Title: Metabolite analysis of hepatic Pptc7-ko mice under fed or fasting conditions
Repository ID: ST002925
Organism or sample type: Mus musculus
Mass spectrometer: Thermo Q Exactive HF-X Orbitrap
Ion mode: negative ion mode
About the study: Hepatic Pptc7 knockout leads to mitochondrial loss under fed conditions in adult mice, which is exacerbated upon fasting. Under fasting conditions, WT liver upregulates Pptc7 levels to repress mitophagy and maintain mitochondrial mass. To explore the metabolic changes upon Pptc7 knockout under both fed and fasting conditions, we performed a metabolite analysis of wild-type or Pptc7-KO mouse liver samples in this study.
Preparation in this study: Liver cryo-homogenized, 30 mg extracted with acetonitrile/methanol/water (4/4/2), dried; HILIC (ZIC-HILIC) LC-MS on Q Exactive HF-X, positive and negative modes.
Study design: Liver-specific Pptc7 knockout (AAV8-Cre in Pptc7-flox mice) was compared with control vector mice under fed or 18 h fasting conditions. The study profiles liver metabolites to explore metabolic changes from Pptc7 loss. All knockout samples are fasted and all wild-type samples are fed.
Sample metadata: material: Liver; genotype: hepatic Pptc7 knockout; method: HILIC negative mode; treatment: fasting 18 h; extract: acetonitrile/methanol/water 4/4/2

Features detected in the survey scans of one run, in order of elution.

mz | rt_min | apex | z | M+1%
134.0462 | 7.48 | 1.1e6 | - | -
85.0033 | 7.50 | 2.4e6 | - | -
251.2012 | 7.50 | 1.4e6 | 1 | 17
102.0186 | 7.50 | 1.2e6 | - | -
114.9352 | 7.50 | 1.1e6 | - | -
140.9859 | 7.50 | 8.8e5 | - | -
124.0006 | 7.51 | 2.1e6 | - | -
158.9382 | 7.51 | 1.0e6 | - | -
381.0088 | 7.51 | 7.2e5 | 1 | 14
167.9309 | 7.52 | 1.3e6 | - | -
387.0259 | 7.52 | 5.5e5 | - | -
225.1855 | 7.53 | 2.8e6 | 1 | 15
299.0058 | 7.53 | 2.6e6 | - | -
834.5292 | 7.53 | 2.1e6 | 1 | 46
810.5291 | 7.53 | 1.8e6 | 1 | 47
317.9762 | 7.53 | 1.4e6 | 1 | 6
283.0282 | 7.53 | 1.4e6 | 1 | 17
243.0619 | 7.54 | 3.3e6 | - | -
116.0244 | 7.54 | 2.8e6 | - | -
227.2011 | 7.54 | 2.7e6 | 1 | 16
123.9010 | 7.54 | 2.6e6 | - | -
127.0002 | 7.54 | 1.7e6 | - | -
91.0291 | 7.54 | 1.3e6 | - | -
125.8991 | 7.54 | 1.1e6 | - | -
806.4979 | 7.54 | 7.6e5 | 1 | 62
140.9074 | 7.56 | 2.7e6 | - | -
146.8494 | 7.56 | 1.5e6 | - | -
530.2790 | 7.56 | 1.2e6 | 1 | 29
147.0789 | 7.56 | 8.7e5 | - | -
223.1698 | 7.57 | 1.4e6 | 1 | 15
114.9352 | 7.57 | 8.2e5 | - | -
147.9620 | 7.57 | 6.5e5 | - | -
99.0077 | 7.60 | 1.4e6 | - | -
142.0500 | 7.60 | 1.0e6 | - | -
761.5814 | 7.60 | 9.5e5 | - | -
199.1696 | 7.61 | 1.4e6 | 1 | 14
148.9692 | 7.61 | 1.1e6 | - | -
103.1080 | 7.61 | 8.3e5 | - | -
197.1540 | 7.62 | 5.6e5 | - | -
185.0300 | 7.64 | 9.6e5 | - | -
294.0829 | 7.64 | 7.5e5 | - | -
103.0197 | 7.65 | 2.2e6 | - | -
73.0284 | 7.66 | 3.9e6 | - | -
219.9779 | 7.66 | 1.3e6 | - | -
524.2778 | 7.66 | 1.0e6 | 1 | 37
155.8733 | 7.66 | 8.3e5 | - | -
102.9843 | 7.66 | 7.4e5 | - | -
264.0044 | 7.66 | 7.3e5 | - | -
160.9978 | 7.66 | 6.5e5 | - | -
327.0546 | 7.66 | 5.6e5 | 1 | 24
261.0290 | 7.67 | 3.1e6 | 1 | 10
267.0460 | 7.67 | 2.1e6 | 1 | 8
277.0562 | 7.67 | 1.3e6 | 1 | 14
245.0513 | 7.67 | 1.2e6 | - | -
201.0170 | 7.67 | 1.1e6 | - | -
289.0778 | 7.67 | 9.9e5 | 1 | 20
311.0721 | 7.67 | 9.6e5 | 1 | 10
343.0318 | 7.67 | 9.1e5 | 1 | 13
295.0667 | 7.67 | 9.0e5 | - | -
500.2780 | 7.67 | 7.1e5 | 1 | 31
371.0807 | 7.67 | 6.8e5 | - | -
415.1072 | 7.67 | 6.5e5 | 1 | 29
277.0050 | 7.67 | 6.3e5 | - | -
387.0583 | 7.67 | 6.1e5 | - | -
199.0273 | 7.68 | 1.4e6 | - | -
305.0552 | 7.68 | 1.3e6 | - | -
207.0867 | 7.68 | 9.6e5 | - | -
141.1233 | 7.69 | 1.0e6 | - | -
619.2888 | 7.70 | 6.7e5 | - | -
303.2327 | 7.71 | 2.2e6 | 1 | 17
102.9847 | 7.72 | 7.4e5 | - | -
301.2170 | 7.73 | 1.7e6 | - | -
181.0498 | 7.74 | 3.5e6 | 1 | 11
215.0531 | 7.74 | 2.2e6 | 1 | 7
102.0186 | 7.74 | 1.3e6 | - | -
476.2780 | 7.74 | 6.2e5 | - | -
484.3642 | 7.74 | 3.0e6 | 1 | 32
242.0778 | 7.74 | 1.8e6 | - | -
71.0127 | 7.74 | 1.7e6 | - | -
68.0131 | 7.74 | 1.4e6 | - | -
99.0077 | 7.75 | 2.5e6 | 1 | 5
129.0183 | 7.75 | 2.1e6 | - | -
285.0937 | 7.75 | 1.8e6 | 1 | 11
89.0768 | 7.75 | 1.8e6 | - | -
111.0077 | 7.75 | 1.8e6 | - | -
134.0462 | 7.75 | 1.1e6 | - | -
227.1283 | 7.75 | 6.4e5 | - | -
222.0977 | 7.75 | 5.9e5 | - | -
313.0389 | 7.75 | 5.5e5 | - | -
281.0511 | 7.76 | 5.2e6 | 1 | 11
263.0405 | 7.76 | 5.1e6 | - | -
482.3484 | 7.76 | 2.5e6 | 1 | 28
280.0671 | 7.76 | 2.1e6 | 1 | 13
277.2169 | 7.76 | 1.8e6 | 1 | 19
140.9074 | 7.76 | 1.4e6 | - | -
141.1230 | 7.76 | 8.4e5 | - | -
164.0569 | 7.76 | 6.1e5 | - | -
256.2360 | 7.79 | 4.2e6 | 1 | 7
249.1856 | 7.79 | 1.9e6 | - | -
524.2780 | 7.79 | 1.6e6 | - | -
